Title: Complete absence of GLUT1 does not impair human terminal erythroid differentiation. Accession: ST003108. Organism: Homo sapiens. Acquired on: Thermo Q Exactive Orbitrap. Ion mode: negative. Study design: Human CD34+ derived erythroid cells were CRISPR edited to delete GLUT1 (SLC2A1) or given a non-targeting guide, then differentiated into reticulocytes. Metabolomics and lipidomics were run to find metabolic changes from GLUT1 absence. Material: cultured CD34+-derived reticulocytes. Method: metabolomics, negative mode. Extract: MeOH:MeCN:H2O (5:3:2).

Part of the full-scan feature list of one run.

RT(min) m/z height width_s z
2.00 826.559 1.5e4 6 -
2.00 764.581 1.5e4 4 -
2.00 311.117 1.5e4 9 -
2.00 437.267 1.4e4 2 -
2.00 820.561 1.4e4 4 -
2.00 844.606 1.2e4 7 -
2.00 768.555 1.2e4 9 -
2.00 819.594 1.2e4 6 -
2.00 826.524 1.2e4 4 -
2.00 848.586 1.1e4 3 1
2.00 664.383 1.0e4 2 -
2.00 876.506 1.0e4 17 -
2.00 807.501 9.7e3 4 -
2.00 686.467 8.7e3 4 -
2.00 594.379 8.2e3 5 -
2.00 407.283 8.2e3 5 -
2.00 758.497 7.9e3 5 -
2.00 842.517 7.4e3 4 -
2.00 819.551 6.7e3 5 -
2.00 949.523 6.7e3 4 -
2.00 780.564 6.0e3 5 -
2.01 786.530 5.0e4 7 1
2.01 275.036 4.5e4 2 -
2.01 888.469 4.2e4 6 1
2.01 747.565 4.1e4 6 1
2.01 227.021 3.5e4 2 -
2.01 700.528 3.4e4 8 1
2.01 405.267 2.3e4 20 -
2.01 790.595 2.3e4 7 1
2.01 277.033 2.2e4 1 -
2.01 959.019 2.1e4 3 2
2.01 271.191 2.0e4 3 -
2.01 581.371 1.9e4 2 -
2.01 842.589 1.6e4 2 1
2.01 383.174 1.5e4 12 -
2.01 421.262 1.4e4 6 -
2.01 800.543 1.3e4 4 -
2.01 376.225 1.2e4 4 -
2.01 695.465 1.0e4 6 -
2.01 585.327 9.3e3 2 -
